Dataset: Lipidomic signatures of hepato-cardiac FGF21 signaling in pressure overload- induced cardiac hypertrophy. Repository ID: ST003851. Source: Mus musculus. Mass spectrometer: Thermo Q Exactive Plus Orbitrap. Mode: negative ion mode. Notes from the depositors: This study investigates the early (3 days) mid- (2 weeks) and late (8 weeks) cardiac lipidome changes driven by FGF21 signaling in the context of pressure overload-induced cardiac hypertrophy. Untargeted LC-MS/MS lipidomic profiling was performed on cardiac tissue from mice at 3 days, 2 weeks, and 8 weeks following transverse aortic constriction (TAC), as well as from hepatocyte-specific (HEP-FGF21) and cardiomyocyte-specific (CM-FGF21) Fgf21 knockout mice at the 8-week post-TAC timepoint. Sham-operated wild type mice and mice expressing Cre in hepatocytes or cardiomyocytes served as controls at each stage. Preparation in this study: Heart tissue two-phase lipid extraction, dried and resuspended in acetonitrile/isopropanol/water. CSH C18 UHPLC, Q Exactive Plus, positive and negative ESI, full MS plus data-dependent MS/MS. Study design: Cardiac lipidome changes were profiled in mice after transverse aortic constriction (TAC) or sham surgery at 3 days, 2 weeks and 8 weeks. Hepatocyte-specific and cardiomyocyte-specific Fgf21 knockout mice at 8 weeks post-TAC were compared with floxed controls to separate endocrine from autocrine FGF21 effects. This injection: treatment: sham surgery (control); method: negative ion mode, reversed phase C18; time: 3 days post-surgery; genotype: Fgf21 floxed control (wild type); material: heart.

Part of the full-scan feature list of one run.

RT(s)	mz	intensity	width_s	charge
400	180.9907	7.8e4	21	-
400	353.0047	7.5e4	19	-
400	435.0276	7.4e4	11	-
400	591.0278	7.4e4	8	-
400	515.0153	7.4e4	25	-
400	277.0107	6.9e4	12	-
400	345.0182	6.5e4	17	-
400	585.0197	6.5e4	4	-
401	192.9884	9.8e4	26	-
401	447.0276	9.7e4	24	-
401	397.0310	9.1e4	18	-
401	223.0192	8.8e4	9	-
401	944.5640	8.4e4	8	-
401	276.9917	8.1e4	16	-
401	449.0241	8.0e4	14	-
401	481.0300	6.6e4	19	-
401	1025.5072	2.8e5	12	1
401	373.0110	1.5e5	17	-
401	838.5612	1.3e5	16	-
401	209.0035	1.3e5	19	-
401	750.5091	1.1e5	10	-
401	356.9997	9.8e4	19	-
401	519.0270	9.1e4	19	-
401	308.9982	7.9e4	24	-
401	529.0119	7.6e4	8	-
401	597.0188	6.9e4	21	-
401	505.0119	6.8e4	24	-
401	629.0250	6.6e4	5	-
402	1024.5082	1.5e5	10	-
402	880.5893	1.5e5	8	-
402	990.5538	1.4e5	11	1
402	469.0294	1.1e5	7	-
402	533.0427	8.9e4	14	-
402	245.0042	8.8e4	18	-
402	194.9233	8.2e4	19	-
402	615.0460	8.1e4	23	-
402	274.9960	7.3e4	19	-
402	295.0013	6.9e4	23	-
402	286.9961	6.8e4	12	-
403	259.0010	1.7e5	22	-
403	340.8599	1.6e5	8	-
403	874.5614	1.4e5	22	1
403	202.9928	1.2e5	18	-
403	283.0013	1.1e5	28	-
403	437.0234	9.5e4	20	-
403	501.0363	9.0e4	17	-
403	429.0371	7.6e4	20	-
403	171.0188	7.6e4	25	-
403	238.9945	7.3e4	19	-
403	555.0468	6.9e4	7	-
403	347.0141	6.5e4	12	-
403	691.0589	6.2e4	4	-
403	549.0180	6.2e4	5	-
404	341.8578	1.7e5	11	-
404	200.9971	1.1e5	21	-
404	483.0453	7.9e4	19	-
404	255.0261	7.8e4	22	-
404	445.0118	6.9e4	25	-
404	152.9956	1.2e5	18	-
404	321.0180	9.2e4	20	-
404	866.5477	7.3e4	10	-
404	599.0350	7.0e4	20	-
404	1027.5090	6.8e4	8	-
404	285.0169	6.6e4	4	-
405	265.0106	1.0e5	27	-
405	212.9972	9.0e4	9	-
405	186.9977	9.0e4	22	-
405	543.0466	7.6e4	21	-
405	421.0122	7.2e4	22	-
405	471.0087	6.6e4	12	-
405	365.0050	6.6e4	14	-
405	822.5305	1.3e5	14	1
405	262.9951	1.1e5	24	-
405	415.0216	9.6e4	16	-
405	180.9883	9.4e4	23	-
405	670.4825	7.6e4	7	-
405	575.0529	7.0e4	21	-
405	343.8535	6.9e4	11	-
406	342.8556	2.4e5	12	-
406	423.0084	8.8e4	29	-
406	367.0205	6.5e4	15	-
407	193.9257	3.3e5	27	-
407	212.9101	1.7e5	4	-
407	772.5297	1.1e5	6	-
407	269.0051	7.5e4	17	-
407	523.0402	7.0e4	19	-
408	220.8867	1.6e5	7	-
408	222.8838	1.2e5	8	-
408	773.5342	9.5e4	7	-
408	206.9879	9.1e4	32	-
408	162.9975	8.5e4	20	-
408	659.5142	8.0e4	7	-
408	170.9863	1.5e5	20	-
408	814.5405	1.3e5	9	-
408	200.1184	9.9e4	21	-
408	187.1060	7.2e4	21	-
408	537.0180	6.3e4	12	-
409	234.9996	8.3e4	23	-
409	427.0213	7.5e4	17	-
409	240.9903	7.2e4	18	-
